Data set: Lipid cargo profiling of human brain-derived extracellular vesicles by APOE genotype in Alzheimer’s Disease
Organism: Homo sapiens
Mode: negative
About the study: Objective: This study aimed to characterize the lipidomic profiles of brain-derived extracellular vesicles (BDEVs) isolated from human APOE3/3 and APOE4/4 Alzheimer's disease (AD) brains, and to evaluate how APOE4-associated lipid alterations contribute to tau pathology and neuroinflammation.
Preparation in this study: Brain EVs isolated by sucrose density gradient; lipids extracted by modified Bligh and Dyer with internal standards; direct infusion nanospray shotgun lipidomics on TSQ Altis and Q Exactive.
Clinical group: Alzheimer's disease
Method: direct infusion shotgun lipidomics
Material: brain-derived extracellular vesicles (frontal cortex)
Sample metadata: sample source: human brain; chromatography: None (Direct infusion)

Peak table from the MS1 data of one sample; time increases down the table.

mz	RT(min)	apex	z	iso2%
658.572	2.99	5.2e4	-	-
804.939	2.99	4.9e4	-	-
901.546	3.04	1.4e5	-	-
769.504	3.04	1.3e5	-	-
922.657	3.04	1.3e5	-	-
882.514	3.04	1.2e5	-	-
932.523	3.04	1.2e5	-	-
658.239	3.04	1.1e5	-	-
796.517	3.04	1.1e5	-	-
772.522	3.04	1.1e5	-	-
708.438	3.04	1.1e5	-	-
826.560	3.04	9.5e4	-	-
798.531	3.04	9.1e4	-	-
818.549	3.04	9.0e4	-	-
809.433	3.04	8.9e4	-	-
714.302	3.04	8.6e4	-	-
628.912	3.04	8.1e4	-	-
757.503	3.04	7.7e4	-	-
795.597	3.04	6.9e4	-	-
862.609	3.05	1.4e5	-	-
850.637	3.05	1.4e5	-	-
774.544	3.05	1.3e5	-	-
835.569	3.05	1.3e5	-	-
782.534	3.05	1.2e5	-	-
767.543	3.05	1.2e5	-	-
901.628	3.05	1.2e5	-	-
727.493	3.05	1.2e5	-	-
825.580	3.05	1.2e5	-	-
588.956	3.05	1.1e5	-	-
737.495	3.05	1.1e5	-	-
741.944	3.05	1.1e5	-	-
723.498	3.05	1.1e5	-	-
734.942	3.05	1.1e5	-	-
711.479	3.05	1.1e5	2	-
976.930	3.05	1.1e5	-	-
917.541	3.05	1.1e5	-	-
974.921	3.05	1.0e5	-	-
990.926	3.05	1.0e5	-	-
853.580	3.05	1.0e5	-	-
780.569	3.05	9.9e4	-	-
752.560	3.05	9.9e4	-	-
653.492	3.05	9.4e4	-	-
604.951	3.05	9.4e4	-	-
994.884	3.05	9.3e4	-	-
595.916	3.05	9.0e4	-	-
656.511	3.05	8.9e4	-	-
850.648	3.05	8.9e4	-	-
814.526	3.05	8.7e4	-	-
688.950	3.05	8.7e4	-	-
682.508	3.05	8.5e4	-	-
973.785	3.05	8.5e4	-	-
846.622	3.05	8.1e4	-	-
739.005	3.05	7.8e4	2	-
729.564	3.05	7.5e4	-	-
819.537	3.05	7.5e4	-	-
860.437	3.05	7.3e4	-	-
677.492	3.05	7.3e4	-	-
659.539	3.05	7.3e4	-	-
819.493	3.05	7.3e4	-	-
856.931	3.05	7.2e4	-	-
902.936	3.05	7.2e4	-	-
791.941	3.06	8.7e4	-	-
585.435	3.06	8.4e4	-	-
804.939	3.06	6.3e4	-	-
940.831	3.06	6.2e4	-	-
741.505	3.07	8.1e4	-	-
619.416	3.07	7.6e4	-	-
804.955	3.07	5.3e4	-	-
751.529	3.07	5.0e4	-	-
636.352	3.11	1.0e5	-	-
626.446	3.11	8.4e4	-	-
711.981	3.11	7.9e4	-	-
811.569	3.11	5.8e4	-	-
558.333	3.11	4.8e4	-	-
742.498	3.12	1.0e5	-	-
818.582	3.12	1.0e5	-	-
818.549	3.12	8.8e4	-	-
627.453	3.12	8.1e4	-	-
898.509	3.12	7.9e4	-	-
808.511	3.12	7.6e4	-	-
574.957	3.12	7.5e4	-	-
784.513	3.12	7.3e4	-	-
773.554	3.12	7.0e4	-	-
694.475	3.12	6.5e4	-	-
878.666	3.12	6.2e4	-	-
660.554	3.12	5.6e4	-	-
863.612	3.12	5.3e4	-	-
781.521	3.12	5.3e4	-	-
794.951	3.12	5.2e4	-	-
910.940	3.12	5.1e4	-	-
784.939	3.13	5.7e4	-	-
903.608	3.14	5.9e4	-	-
961.888	3.14	5.3e4	-	-
737.510	3.14	4.5e4	-	-
638.953	3.16	5.0e4	-	-
584.518	3.16	3.7e4	-	-
704.945	3.17	6.6e4	-	-
670.943	3.17	6.0e4	-	-
586.960	3.17	5.7e4	-	-
770.937	3.17	5.4e4	-	-
